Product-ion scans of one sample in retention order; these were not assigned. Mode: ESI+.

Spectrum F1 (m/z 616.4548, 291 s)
mz = 616.4551; 117.0895; 599.4274; 539.9966; 455.9796; 393.9685; 175.1285; 267.9352; 331.9501; 243.9372; 413.9673; 247.9311; 245.9324; 291.9402; 287.9433; 244.9204; 268.9843; 250.9099; 558.0034; 246.9176; 274.9296; 475.9790; 290.9212; 289.9375; 411.9742; 373.9548; 415.9634; 254.9179
Rel. Int. = 100; 90; 61; 50; 49; 47; 43; 36; 36; 35; 35; 33; 33; 32; 32; 31; 29; 27; 27; 27; 27; 27; 25; 24; 21; 21; 20; 20

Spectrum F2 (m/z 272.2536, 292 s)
mz = 254.2446; 255.2507; 81.0706; 272.2513; 224.2341; 213.1322; 183.1611; 79.0582; 225.1213; 185.1692; 199.1432
Rel. Int. = 100; 24; 10; 9; 9; 5; 4; 4; 4; 4; 4

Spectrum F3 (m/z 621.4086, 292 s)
mz = 621.4103; 539.9977; 558.0096; 477.9848; 393.9660; 245.9341; 475.9890; 247.9288; 243.9359; 331.9517; 287.9424; 351.9540; 455.9781; 413.9681; 290.9250; 329.9536; 415.9701; 373.9586; 288.9277; 254.9237; 246.9180; 289.9362; 204.9736; 267.9351; 395.9615; 414.9570; 212.9131; 457.9800
Rel. Int. = 100; 24; 10; 10; 9; 9; 6; 6; 6; 6; 5; 5; 5; 4; 4; 4; 4; 4; 4; 4; 3; 3; 3; 3; 3; 3; 3; 3

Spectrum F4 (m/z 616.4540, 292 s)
mz = 616.4537; 245.9324; 539.9929; 212.9135; 247.9287; 558.0060; 475.9840; 477.9824; 599.4315; 285.9444; 246.9229; 415.9637; 331.9489; 227.9190; 393.9648; 289.9427; 329.9572; 309.9412; 117.0899; 248.9793; 175.1323; 288.9311; 455.9758; 337.1003; 351.9591; 270.0031; 131.0690; 186.9589
Rel. Int. = 100; 76; 54; 52; 52; 49; 44; 44; 44; 37; 35; 33; 31; 31; 30; 29; 29; 29; 27; 26; 25; 22; 21; 21; 20; 19; 18; 18

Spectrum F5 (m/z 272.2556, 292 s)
mz = 254.2450; 255.2466; 230.1354; 207.0832; 144.0791; 95.0872; 240.1263; 147.0420; 83.0840; 144.1019; 237.2362
Rel. Int. = 100; 9; 8; 6; 6; 5; 5; 4; 4; 4; 4

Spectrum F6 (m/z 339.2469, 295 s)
mz = 337.0998; 339.2486
Rel. Int. = 100; 31

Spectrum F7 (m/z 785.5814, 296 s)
mz = 357.2736; 375.2832; 358.2770; 376.2875; 339.2617; 359.2800; 147.1115
Rel. Int. = 100; 35; 32; 14; 13; 5; 5

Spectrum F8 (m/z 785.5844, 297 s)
mz = 357.2746; 391.2794; 375.2866; 358.2786; 373.2700; 309.2506; 376.2884; 392.2836; 355.2582; 339.2624; 221.1515; 237.1831; 191.1414; 215.1770; 356.2616; 261.1833; 219.1741; 374.2649; 175.1464; 359.2753; 229.1571
Rel. Int. = 100; 57; 55; 36; 24; 20; 13; 11; 9; 8; 6; 6; 5; 5; 5; 5; 5; 5; 4; 4; 4

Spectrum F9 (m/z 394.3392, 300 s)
mz = 394.3369; 376.3293; 356.2568; 374.2702; 392.3276; 95.0572; 112.0835; 299.0471; 356.2894; 310.2449; 337.1002; 163.0507; 123.0527; 338.2454; 354.8956; 145.1028; 235.0864; 237.1635; 287.2388; 350.1964; 386.7318; 185.1322; 255.1225; 338.0691; 359.2043; 244.1736; 261.1325; 282.1885
Rel. Int. = 100; 26; 14; 12; 11; 10; 10; 10; 9; 7; 7; 7; 6; 5; 5; 5; 5; 5; 5; 5; 5; 5; 5; 5; 5; 5; 5; 5

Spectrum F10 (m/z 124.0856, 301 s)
mz = 124.0863; 84.0452; 100.9408
Rel. Int. = 100; 5; 2

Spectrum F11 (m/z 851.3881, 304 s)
mz = 437.1892; 438.1796; 373.0811; 501.0972; 638.2902; 770.0611; 818.3162; 847.2698; 167.1037; 564.2238; 816.0173; 181.0529; 691.5972; 145.0264; 450.1434; 535.3120; 775.3664; 427.1833; 522.2349; 805.7879; 356.0874; 412.0267; 184.0820; 262.1320; 397.1198; 442.0839; 480.7669; 825.1126
Rel. Int. = 100; 18; 11; 11; 10; 9; 9; 9; 8; 8; 8; 8; 8; 7; 7; 7; 7; 7; 7; 7; 7; 7; 6; 6; 6; 6; 6; 6

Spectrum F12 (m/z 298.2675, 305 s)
mz = 280.2603; 79.0551; 281.2651; 279.2275; 280.2311; 267.1621; 261.2197; 85.0647; 233.2190; 135.1145; 254.1636; 274.0052; 185.0498; 192.0802; 276.1553; 238.9016; 250.2451; 251.1930; 253.2092; 175.0018; 191.1021; 111.1132; 136.0841; 161.1193; 189.1139; 216.1388; 217.0863; 119.0838
Rel. Int. = 100; 21; 21; 19; 19; 14; 11; 10; 10; 9; 9; 9; 8; 8; 8; 7; 7; 7; 7; 6; 6; 6; 6; 6; 6; 6; 6; 6

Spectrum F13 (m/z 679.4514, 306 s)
mz = 679.4547; 365.1282; 337.1013; 261.2185; 537.5062; 392.2940; 618.0537; 385.1856; 371.2509; 405.0033; 677.3218; 552.5155; 157.0844; 255.1160; 531.9279; 179.0095; 286.9432; 201.1206; 287.1529; 599.1445; 605.3610; 675.1307; 280.0247; 538.5206; 591.8388; 116.0609; 193.0068; 673.6606
Rel. Int. = 100; 19; 14; 6; 6; 6; 5; 5; 5; 5; 4; 4; 4; 4; 4; 4; 4; 4; 4; 4; 4; 4; 4; 4; 4; 3; 3; 3

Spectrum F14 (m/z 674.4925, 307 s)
mz = 117.0912; 643.3115; 80.0525; 426.7853; 310.1353; 337.0973; 291.2178; 617.0917; 414.7315; 239.9971; 266.0240; 317.0777; 531.2745; 356.1964; 645.9808; 137.0565; 272.1601; 133.0813; 222.1538; 313.0686; 670.7708; 174.0097; 199.1126; 448.9712; 532.3623; 629.2989; 672.9424; 162.1075
Rel. Int. = 100; 73; 70; 67; 65; 65; 60; 60; 55; 53; 52; 52; 52; 50; 47; 45; 45; 43; 43; 43; 43; 42; 42; 42; 42; 42; 42; 40

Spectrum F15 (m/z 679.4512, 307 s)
mz = 679.4519; 365.1325; 366.1369; 539.5063; 337.1004; 677.3848; 188.1003; 252.0255; 550.2119; 353.2732; 600.1908; 637.9891; 229.8168; 329.1259; 349.1631; 81.0666; 102.0998; 375.2083; 624.0897; 133.0878; 572.9850; 340.2509; 395.0222; 447.2849; 599.2924; 636.0864; 240.9247; 675.4190
Rel. Int. = 100; 6; 4; 3; 3; 2; 2; 2; 2; 2; 2; 2; 2; 2; 2; 2; 1; 1; 1; 1; 1; 1; 1; 1; 1; 1; 1; 1

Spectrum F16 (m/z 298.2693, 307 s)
mz = 280.2617; 281.2646; 282.2837; 250.2615; 262.2568; 178.0544; 81.0697; 279.2297; 298.2658; 280.2248; 125.0206; 231.2158; 276.8802; 112.1145; 171.9797; 174.0970; 213.1394; 138.1322; 159.1174; 239.0957; 109.0983; 131.0806; 136.9183; 177.1624; 124.0336; 151.0187; 190.9643; 201.1156
Rel. Int. = 100; 19; 15; 14; 13; 11; 10; 10; 9; 8; 8; 7; 7; 7; 7; 7; 7; 6; 6; 6; 6; 6; 6; 6; 5; 5; 5; 5

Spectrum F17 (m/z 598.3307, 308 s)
mz = 208.0576; 162.0540; 595.3484; 190.0443; 470.2578; 243.1409; 355.2606; 581.3190; 595.3073; 209.2502; 285.1552; 426.1773; 596.3173; 102.0686; 257.1713; 202.0915; 345.1802; 397.2076; 220.1371; 561.7546; 125.0885; 471.2647; 247.0928; 389.1845; 408.9709; 195.0641; 209.0515; 163.0559
Rel. Int. = 100; 69; 39; 26; 19; 18; 17; 13; 11; 11; 11; 11; 11; 11; 11; 10; 10; 10; 10; 10; 10; 10; 9; 9; 9; 9; 9; 9

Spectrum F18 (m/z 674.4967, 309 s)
mz = 674.4929; 175.1324; 657.4665; 117.0894; 365.1327; 291.2144; 124.0816; 658.4655; 619.7704; 245.0668; 146.1006; 181.0862; 243.8071; 279.9240; 370.0972; 283.0964; 252.0310; 87.0420; 205.0419; 151.0679; 499.1817; 176.1311; 241.0428; 337.1106; 359.1993; 414.8876; 608.0308; 439.2912
Rel. Int. = 100; 48; 40; 39; 21; 18; 11; 9; 8; 8; 8; 8; 8; 8; 7; 7; 7; 7; 7; 6; 6; 6; 6; 6; 6; 6; 6; 6

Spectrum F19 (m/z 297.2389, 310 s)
mz = 280.2598; 279.2279; 281.2617; 297.2344; 139.1100; 147.1138; 96.0796; 209.1873; 153.1237; 282.2743; 295.1875; 81.0670; 250.1603; 218.0220; 250.2516; 250.9352; 262.2570; 228.1512; 254.1526; 252.9442; 80.0555; 246.9136; 267.0608; 131.0254; 182.1966; 230.2932; 276.1473; 237.0807
Rel. Int. = 100; 46; 20; 12; 7; 7; 7; 7; 6; 6; 6; 6; 5; 5; 5; 5; 5; 5; 5; 4; 4; 4; 4; 4; 4; 4; 4; 4

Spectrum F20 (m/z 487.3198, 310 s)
mz = 487.3200; 485.3064; 433.8069; 166.9535; 296.1552; 484.3119; 155.1076; 341.1482; 445.2685; 484.2071; 83.0468; 119.0785; 161.0486; 315.1933; 292.9866; 389.0446; 162.1060; 195.1359; 227.1777; 277.0436; 109.0212; 149.0584; 201.1628; 255.1362; 293.1598; 391.2267; 430.2065; 189.0318
Rel. Int. = 100; 16; 11; 10; 10; 10; 10; 10; 9; 8; 8; 8; 8; 8; 8; 8; 7; 7; 7; 7; 7; 7; 7; 7; 7; 7; 7; 7

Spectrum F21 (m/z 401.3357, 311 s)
mz = 401.3397; 383.3269; 399.3040; 199.1484; 229.1946; 177.1585; 231.1696; 384.3311; 95.0882; 255.1936; 85.0607; 163.1501; 319.3293; 215.0252; 383.1670; 399.2576; 365.3155; 135.1163; 213.1603; 383.2812; 284.2234; 115.0527; 140.8156; 143.1043; 385.3315; 115.0722; 185.1390; 203.1751
Rel. Int. = 100; 58; 35; 24; 20; 19; 18; 18; 16; 15; 14; 13; 13; 13; 12; 12; 12; 11; 11; 11; 11; 10; 9; 9; 9; 9; 9; 9

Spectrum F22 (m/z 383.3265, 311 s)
mz = 383.3243; 381.2405; 182.1145; 227.1748; 367.3667; 241.1944; 133.0943; 189.1593; 283.2351; 303.1787; 215.1756; 326.1827; 255.2190; 328.0341; 229.2019; 201.1605; 216.0467; 281.0667; 259.2113; 243.2075; 254.1963; 303.0713; 135.0780; 147.1083; 149.1275; 235.2192; 366.3200; 367.2431
Rel. Int. = 100; 32; 15; 15; 15; 15; 14; 12; 12; 12; 12; 11; 11; 10; 9; 9; 9; 9; 8; 8; 8; 8; 8; 8; 8; 8; 8; 8

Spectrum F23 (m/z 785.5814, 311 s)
mz = 357.2744; 358.2762; 375.2842; 376.2872
Rel. Int. = 100; 24; 11; 6

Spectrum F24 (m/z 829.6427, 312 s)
mz = 383.3271; 357.2751; 419.3482; 401.3347; 358.2766; 384.3330; 402.3399; 215.1786; 201.1598; 420.3503; 187.1445; 438.3666; 229.1965; 177.1637; 255.2105; 161.1333; 163.1405; 433.2640; 437.3576; 283.2371; 385.3476; 339.2634; 365.3200; 207.1752; 375.2819; 702.8875; 227.1698; 399.3212
Rel. Int. = 100; 88; 82; 73; 52; 23; 22; 16; 16; 16; 14; 14; 14; 13; 13; 13; 12; 12; 12; 11; 11; 9; 9; 9; 9; 9; 8; 8

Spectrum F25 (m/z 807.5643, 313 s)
mz = 415.2794; 433.2851; 416.2840; 357.2764; 804.3900; 434.2932; 413.2522; 804.4525; 807.5590; 185.1266; 136.1201; 575.3326; 377.0111; 229.1184; 659.1969; 736.8884; 741.0477; 117.0903; 522.2657; 572.7266; 710.4552; 803.4489
Rel. Int. = 100; 28; 17; 8; 7; 7; 6; 6; 6; 5; 5; 5; 4; 4; 4; 4; 4; 4; 4; 4; 4; 4

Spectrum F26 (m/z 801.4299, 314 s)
mz = 801.4313; 345.0773; 415.2744; 187.0573; 439.3588; 346.0856; 357.2751; 275.2029; 205.1908; 440.3597; 410.3225; 363.0963; 203.1779; 397.0598; 538.5198; 199.0240; 205.1642; 210.1124; 202.1626; 247.1636; 261.1831; 358.2786; 441.3578; 655.3726; 164.0917; 428.2454; 603.2675; 797.4727
Rel. Int. = 100; 64; 31; 21; 16; 12; 10; 8; 8; 8; 7; 7; 7; 7; 7; 6; 6; 6; 6; 6; 6; 6; 6; 6; 5; 5; 5; 5

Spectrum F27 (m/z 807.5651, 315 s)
mz = 415.2769; 416.2798; 433.2879; 807.5642; 357.2742; 608.4132; 608.9151; 449.2524; 417.2835; 434.2902
Rel. Int. = 100; 26; 21; 11; 11; 7; 7; 5; 4; 4

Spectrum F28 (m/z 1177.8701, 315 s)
mz = 357.2752; 785.5833; 358.2781; 786.5870; 375.2851; 339.2649; 787.5888
Rel. Int. = 100; 41; 26; 23; 14; 6; 6

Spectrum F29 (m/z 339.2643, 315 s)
mz = 337.1022; 339.2621; 321.2544; 322.2570; 159.1159; 281.2153
Rel. Int. = 100; 66; 24; 9; 5; 4

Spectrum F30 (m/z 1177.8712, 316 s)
mz = 357.2747; 785.5829; 358.2785; 786.5865; 375.2850; 787.5908; 339.2645
Rel. Int. = 100; 46; 25; 24; 13; 6; 6

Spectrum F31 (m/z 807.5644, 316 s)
mz = 415.2772; 416.2803; 433.2886; 807.5636; 357.2744; 608.9152; 608.4166; 413.2606; 434.2886; 449.2522
Rel. Int. = 100; 25; 21; 11; 10; 9; 9; 6; 5; 4

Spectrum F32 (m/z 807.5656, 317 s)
mz = 415.2779; 416.2812; 433.2869; 807.5649; 413.2621; 608.9149; 357.2756; 608.4141; 414.2662
Rel. Int. = 100; 23; 19; 16; 13; 6; 6; 5; 4

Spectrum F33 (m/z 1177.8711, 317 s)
mz = 357.2745; 785.5836; 358.2786; 786.5861; 375.2839; 339.2639; 787.5944; 359.2838
Rel. Int. = 100; 47; 26; 23; 16; 8; 8; 4

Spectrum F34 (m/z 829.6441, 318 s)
mz = 357.2737; 383.3296; 358.2822; 375.2826; 384.3363; 419.3486; 401.3226; 402.3445; 365.3120; 201.1719; 221.1537; 163.1435; 90.9310; 747.0106; 239.1188; 275.1961; 144.0768; 411.2079; 149.1309; 93.0675; 793.6258; 510.2424; 230.2049; 109.0966; 571.2206; 204.0837; 415.2810; 121.1041
Rel. Int. = 100; 48; 33; 16; 16; 14; 12; 11; 10; 9; 8; 7; 7; 7; 7; 7; 6; 6; 6; 6; 6; 6; 6; 5; 5; 5; 5; 5

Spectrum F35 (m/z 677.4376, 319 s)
mz = 677.4406; 365.1325; 288.2853; 336.6873; 538.5083; 285.8439; 585.3167; 335.2580; 653.2535; 201.1039; 573.2462; 176.1088; 236.0679; 529.3206; 401.0508; 347.0201; 338.0953; 473.3107; 539.3363; 610.2382; 142.9469; 193.0831; 233.1167; 460.2512; 517.0097; 674.5548; 252.1880; 272.8319
Rel. Int. = 100; 22; 17; 14; 11; 10; 10; 9; 8; 8; 8; 8; 8; 8; 8; 7; 7; 7; 7; 7; 7; 7; 7; 7; 7; 7; 6; 6

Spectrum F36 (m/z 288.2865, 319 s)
mz = 288.2876; 270.2770; 240.2650; 271.2814; 252.2658; 83.0852; 226.2503; 238.1614; 125.1425; 220.9373
Rel. Int. = 100; 79; 15; 11; 9; 8; 5; 4; 4; 3

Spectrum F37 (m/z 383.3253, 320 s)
mz = 383.3256; 215.1766; 189.1667; 121.1009; 149.1344; 145.0997; 255.2137; 161.1292; 163.1447; 203.1753; 201.1547; 366.3212; 175.1466; 229.1907; 243.2118; 301.2493; 177.1608; 283.2419; 213.1517; 95.0830; 107.0826; 239.1787; 365.3224; 112.1077; 133.1023; 109.0976; 135.1195; 147.1167
Rel. Int. = 100; 17; 13; 13; 13; 12; 12; 11; 11; 9; 9; 9; 8; 8; 8; 8; 8; 8; 8; 7; 7; 7; 7; 7; 7; 6; 6; 6

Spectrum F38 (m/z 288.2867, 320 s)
mz = 288.2846; 270.2766; 240.2682; 271.2822; 252.2664; 95.0798; 226.2497; 280.6930; 189.1308; 200.9905
Rel. Int. = 100; 83; 25; 16; 13; 7; 5; 4; 4; 4

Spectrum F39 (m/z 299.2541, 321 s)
mz = 280.2620; 281.2597; 250.2526; 282.2754; 122.0977; 263.2556; 82.0661; 109.0985; 224.2512; 229.1437; 262.2459; 280.1944; 95.0830; 105.0656; 121.1064; 97.0960; 125.0810; 215.1763; 297.2367; 125.1291; 257.2500; 109.0826; 118.9137; 140.1012; 146.0994; 273.1321; 146.9646; 198.0803
Rel. Int. = 100; 24; 13; 12; 8; 8; 7; 7; 7; 7; 7; 6; 6; 6; 6; 5; 5; 5; 5; 5; 5; 5; 5; 5; 5; 5; 4; 4

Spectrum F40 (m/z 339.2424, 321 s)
mz = 337.1009
Rel. Int. = 100

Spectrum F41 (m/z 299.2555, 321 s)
mz = 280.2611; 79.0516; 262.2508; 281.2626; 250.2549; 93.0689; 187.1465; 77.1116; 282.2754; 109.0622; 123.0882; 275.1573; 284.2421; 237.0815; 263.2223; 281.1573; 83.0851; 145.1168; 95.0743; 246.1222; 249.0665; 99.0780; 121.0971; 187.1076; 264.2712; 161.1363; 280.3393
Rel. Int. = 100; 14; 14; 13; 11; 8; 7; 6; 6; 6; 5; 5; 5; 5; 5; 5; 5; 5; 5; 5; 5; 4; 4; 4; 4; 4; 4

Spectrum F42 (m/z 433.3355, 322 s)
mz = 433.3326; 397.3029; 305.1240; 399.3141; 146.1047; 357.2746; 118.0875; 431.2577; 167.1058; 300.1667; 145.1062; 253.2527; 283.2383; 316.1356; 382.3233; 398.3145; 300.1078; 362.2840; 414.3118; 206.8162; 279.2350; 282.1350; 405.2483; 155.0641; 204.0224; 95.0098; 192.9088; 199.9952
Rel. Int. = 100; 17; 9; 7; 5; 5; 5; 5; 4; 4; 4; 4; 4; 4; 4; 4; 4; 4; 4; 3; 3; 3; 3; 3; 3; 3; 3; 3

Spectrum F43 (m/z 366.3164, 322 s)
mz = 366.3207; 213.1625; 283.2382; 123.1181; 77.0385; 106.0754; 123.0827; 271.2374; 166.0806; 200.1490; 251.0938; 364.1606; 221.1081; 135.1168; 156.0757; 145.0960; 286.1205; 306.0360; 324.2699; 257.1909; 155.0575; 171.0869; 227.1753; 228.1844; 276.2166; 95.0850; 101.0730; 144.1024
Rel. Int. = 100; 54; 51; 50; 49; 46; 45; 45; 43; 43; 41; 41; 38; 37; 37; 36; 36; 34; 34; 33; 32; 32; 32; 32; 32; 30; 30; 29

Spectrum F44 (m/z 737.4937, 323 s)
mz = 737.4952; 605.0141; 97.1017; 149.0150; 734.3636; 117.0919; 337.0977; 122.9961; 332.2064; 394.2944; 719.4592; 395.1552; 418.9036; 508.1672; 118.9941; 440.2784; 621.6933; 720.4765; 115.0533; 231.0530; 259.1021; 681.1451; 734.5172; 307.0624; 718.4424; 180.9592; 342.2184; 385.7657
Rel. Int. = 100; 5; 5; 5; 5; 4; 4; 4; 4; 4; 4; 4; 4; 4; 3; 3; 3; 3; 3; 3; 3; 3; 3; 3; 3; 3; 3; 3

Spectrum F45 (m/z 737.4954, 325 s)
mz = 737.4943; 734.5495; 547.1870; 199.1912; 282.2744; 338.1205; 621.8117; 264.2664; 117.0899; 233.0865; 734.4729; 144.0798; 252.2600; 558.2695; 535.1643; 318.2417; 542.2910; 720.6659; 735.3604; 273.1683; 299.2609; 712.1846; 175.1177; 413.2628; 443.9398; 663.0479; 409.8392; 449.2315
Rel. Int. = 100; 2; 2; 2; 2; 1; 1; 1; 1; 1; 1; 1; 1; 1; 1; 1; 1; 1; 1; 1; 1; 1; 1; 1; 1; 1; 1; 1

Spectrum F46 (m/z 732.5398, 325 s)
mz = 732.5313; 117.0889; 175.1362; 715.4960; 233.1741; 513.2585; 221.1401; 422.0999; 100.0297; 349.2475; 628.1483; 729.3762; 252.2519; 505.1169; 494.5816; 511.3408; 581.4111; 617.0194; 649.3377; 189.0166; 271.0290; 227.1775; 291.2136; 318.0297; 342.1298; 691.0113; 293.2156; 176.1401
Rel. Int. = 100; 36; 27; 16; 15; 13; 11; 11; 11; 11; 10; 10; 10; 9; 9; 9; 9; 9; 9; 9; 9; 8; 8; 8; 8; 8; 8; 8

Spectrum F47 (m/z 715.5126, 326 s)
mz = 117.0898; 175.1286; 233.1728; 115.0765; 118.0942; 715.5048; 519.1325; 87.0438; 322.2637; 351.4266; 498.1602; 214.9528; 197.0429; 291.2132; 325.6690; 99.0803; 184.0667; 671.9697; 321.1195; 258.1215; 478.1740; 571.9686; 573.8049; 663.7869; 217.0006; 237.1044; 294.1139; 326.2166
Rel. Int. = 100; 50; 45; 18; 18; 17; 16; 16; 12; 11; 11; 11; 10; 10; 10; 9; 9; 9; 9; 9; 9; 9; 9; 9; 8; 8; 8; 8

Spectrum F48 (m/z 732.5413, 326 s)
mz = 732.5410; 117.0891; 175.1298; 291.2060; 233.1718; 301.2900; 184.0700; 715.5009; 380.9203; 338.0832; 116.9768; 370.2440; 167.1045; 412.8416; 284.2869; 346.2763; 661.2090; 575.2750; 581.9917; 117.0687; 151.9815; 228.0681; 428.1140; 273.1704; 340.9573; 471.1776; 680.4375; 132.9901
Rel. Int. = 100; 35; 17; 15; 14; 12; 12; 12; 11; 9; 9; 9; 9; 8; 8; 8; 8; 8; 8; 7; 7; 7; 7; 7; 7; 7; 7; 7

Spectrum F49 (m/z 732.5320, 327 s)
mz = 300.2855; 715.5220; 117.0913; 282.2820; 453.1228; 631.2411; 304.0503; 288.2805; 671.2011; 103.0732; 470.3392; 353.9334; 725.4615; 726.6791; 317.0608; 350.0289; 435.1377; 697.2857; 714.0120; 139.0166; 589.5308; 621.2010; 251.1799; 465.3313; 131.0630; 181.0998; 243.1064; 464.1982
Rel. Int. = 100; 88; 75; 65; 57; 52; 48; 46; 45; 42; 42; 41; 41; 41; 39; 39; 39; 39; 39; 38; 38; 38; 36; 36; 35; 35; 35; 35

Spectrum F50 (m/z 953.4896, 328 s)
mz = 953.4797; 282.2825; 945.0095; 372.1413; 456.1603; 634.3312; 277.1353; 899.2795; 613.0158; 836.6834; 370.2461; 484.2000; 921.0065; 197.0206; 381.2271; 849.4158; 468.2031; 947.1469; 263.1352; 369.1445; 450.1501; 484.1634; 785.8835; 456.2249; 490.8561; 724.8770; 816.9357; 908.9863
Rel. Int. = 100; 49; 43; 36; 30; 28; 24; 24; 23; 22; 22; 22; 22; 21; 21; 21; 20; 20; 19; 19; 19; 19; 19; 18; 18; 18; 18; 18

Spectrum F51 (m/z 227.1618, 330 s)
mz = 181.1212; 227.1639; 111.0430; 182.1262; 125.0602; 135.1149; 163.1082; 135.0787; 139.0717; 145.1008
Rel. Int. = 100; 25; 20; 15; 12; 9; 6; 5; 5; 4

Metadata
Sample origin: Homo sapiens
Mass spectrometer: impact
Study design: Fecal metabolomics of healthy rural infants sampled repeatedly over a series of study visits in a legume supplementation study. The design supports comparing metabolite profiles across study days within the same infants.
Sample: time: day 24; material: feces; extract: ethanol-water (9:1); method: C18 reverse phase, ESI positive, Maxis Impact HD; clinical group: healthy
Project: Malawi Legume Study
